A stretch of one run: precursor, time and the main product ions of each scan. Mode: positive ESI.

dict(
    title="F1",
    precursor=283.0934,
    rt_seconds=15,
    mzs=np.array([133.0411, 142.0460, 143.0176, 148.0462, 155.0192, 157.0359, 161.0303, 163.0523, 175.0471, 193.0614, 194.0712, 205.0558, 223.0659, 241.0743]),
    intensities=np.array([20, 19, 31, 19, 23, 22, 17, 26, 19, 17, 100, 24, 58, 22])
)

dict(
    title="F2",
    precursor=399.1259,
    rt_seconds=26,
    mzs=np.array([170.9963, 212.0806, 217.0658, 381.1147, 399.1263]),
    intensities=np.array([4, 5, 5, 13, 100])
)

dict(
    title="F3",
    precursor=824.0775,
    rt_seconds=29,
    mzs=np.array([203.0520, 204.0547, 205.0675, 206.0737, 622.0297, 644.0118, 645.0141]),
    intensities=np.array([100, 6, 30, 2, 2, 34, 5])
)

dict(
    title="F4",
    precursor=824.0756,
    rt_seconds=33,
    mzs=np.array([203.0518, 204.0557, 205.0659, 644.0101, 645.0122]),
    intensities=np.array([100, 6, 22, 35, 4])
)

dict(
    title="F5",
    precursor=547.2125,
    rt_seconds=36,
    mzs=np.array([146.0603, 188.0702, 189.0728, 205.0968, 206.1000, 230.0808, 231.0813, 247.1055, 331.1282, 332.1110, 350.1226, 351.1282, 367.1490, 368.1508]),
    intensities=np.array([5, 100, 14, 57, 6, 46, 6, 20, 4, 10, 31, 6, 37, 6])
)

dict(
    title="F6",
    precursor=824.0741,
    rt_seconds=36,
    mzs=np.array([203.0525, 204.0575, 205.0674, 644.0124, 645.0102]),
    intensities=np.array([100, 7, 26, 39, 5])
)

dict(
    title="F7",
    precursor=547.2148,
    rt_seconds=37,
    mzs=np.array([188.0693, 189.0744, 205.0959, 206.0978, 230.0812, 231.0844, 247.1084, 332.1127, 350.1246, 351.1223, 367.1517, 368.1512]),
    intensities=np.array([100, 9, 57, 5, 50, 13, 15, 9, 38, 7, 41, 6])
)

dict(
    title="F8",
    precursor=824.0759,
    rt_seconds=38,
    mzs=np.array([203.0521, 204.0546, 205.0681, 206.0706, 644.0097, 645.0129]),
    intensities=np.array([100, 9, 24, 3, 33, 4])
)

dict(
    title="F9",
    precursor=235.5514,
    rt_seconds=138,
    mzs=np.array([89.0396, 117.0333, 124.9905, 135.0431, 142.9993, 145.0283, 161.0109, 163.0383, 164.0387, 167.0029, 185.0117, 213.0044, 218.9933, 231.0195]),
    intensities=np.array([14, 18, 14, 43, 20, 15, 12, 100, 9, 14, 16, 15, 6, 17])
)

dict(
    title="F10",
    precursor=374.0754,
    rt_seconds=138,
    mzs=np.array([117.0330, 135.0430, 145.0268, 163.0383, 164.0412, 169.0148, 185.0103, 213.0058, 218.9952, 231.0150, 237.0077, 249.0305, 255.0159, 273.0281]),
    intensities=np.array([9, 23, 21, 100, 8, 4, 7, 6, 8, 6, 8, 5, 11, 16])
)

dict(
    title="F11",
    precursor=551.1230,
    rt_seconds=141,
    mzs=np.array([135.0427, 145.0261, 163.0381, 164.0423, 213.0079, 231.0173, 255.0197, 273.0289, 317.0521, 387.0556, 393.0484, 405.0708, 411.0616, 429.0706]),
    intensities=np.array([6, 6, 100, 13, 4, 3, 5, 5, 4, 3, 8, 5, 14, 15])
)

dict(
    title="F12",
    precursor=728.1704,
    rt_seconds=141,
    mzs=np.array([163.0387, 164.0421, 215.0511, 359.0707, 374.0746, 377.0839, 378.0881, 411.0599, 429.0693, 585.1068]),
    intensities=np.array([29, 2, 2, 2, 7, 100, 12, 2, 3, 3])
)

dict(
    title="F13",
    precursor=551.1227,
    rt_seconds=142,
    mzs=np.array([135.0431, 145.0264, 163.0379, 164.0417, 213.0045, 237.0070, 249.0265, 255.0177, 273.0253, 369.0475, 393.0509, 405.0742, 411.0592, 429.0706]),
    intensities=np.array([10, 6, 100, 9, 6, 5, 5, 5, 7, 5, 8, 6, 22, 16])
)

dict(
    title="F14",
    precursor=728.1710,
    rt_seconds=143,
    mzs=np.array([163.0380, 164.0426, 179.0304, 215.0508, 374.0758, 377.0841, 378.0858, 585.1112, 622.0247]),
    intensities=np.array([26, 5, 2, 3, 3, 100, 13, 4, 2])
)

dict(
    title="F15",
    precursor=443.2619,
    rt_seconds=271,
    mzs=np.array([441.2476, 443.2608]),
    intensities=np.array([21, 100])
)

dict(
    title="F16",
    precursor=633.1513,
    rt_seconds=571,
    mzs=np.array([224.0614, 301.0607, 355.0692, 357.0707, 633.1516]),
    intensities=np.array([4, 5, 4, 4, 100])
)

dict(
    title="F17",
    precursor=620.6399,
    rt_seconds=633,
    mzs=np.array([289.9411, 331.9542, 351.9609, 393.9698, 413.9760, 415.9722, 455.9871, 457.9856, 475.9960, 477.9891, 478.9837, 540.0050, 541.0092, 558.0167]),
    intensities=np.array([6, 7, 6, 17, 16, 13, 19, 5, 21, 35, 4, 100, 12, 30])
)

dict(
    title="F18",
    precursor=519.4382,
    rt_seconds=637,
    mzs=np.array([190.9023, 517.3719, 519.4403]),
    intensities=np.array([11, 6, 100])
)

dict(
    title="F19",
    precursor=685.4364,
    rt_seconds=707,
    mzs=np.array([671.1185, 685.4362]),
    intensities=np.array([1, 100])
)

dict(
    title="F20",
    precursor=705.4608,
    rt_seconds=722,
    mzs=np.array([158.9619, 226.9499, 294.9361, 690.4680, 705.4668]),
    intensities=np.array([17, 15, 7, 13, 100])
)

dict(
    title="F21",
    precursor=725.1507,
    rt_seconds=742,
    mzs=np.array([158.9665, 216.9244, 226.9492, 709.7921, 725.1481]),
    intensities=np.array([4, 9, 12, 5, 100])
)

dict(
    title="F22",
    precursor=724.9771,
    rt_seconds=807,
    mzs=np.array([582.0212, 622.0283, 637.9453, 644.0114, 681.9681, 701.9606, 702.9629, 703.9603, 704.9655, 711.9648, 712.9498, 713.9588, 724.9781]),
    intensities=np.array([10, 6, 5, 4, 7, 100, 15, 40, 5, 12, 4, 7, 7])
)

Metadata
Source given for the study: food metagenome
Acquired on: maXis
Material: Pear_raw
Extract: ethanol-water (19:1)
Food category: food_source_plant
Setting: solid material, frozen
Method: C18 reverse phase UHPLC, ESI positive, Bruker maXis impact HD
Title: GFOP - Food - Beverage - Data set 1
Keywords: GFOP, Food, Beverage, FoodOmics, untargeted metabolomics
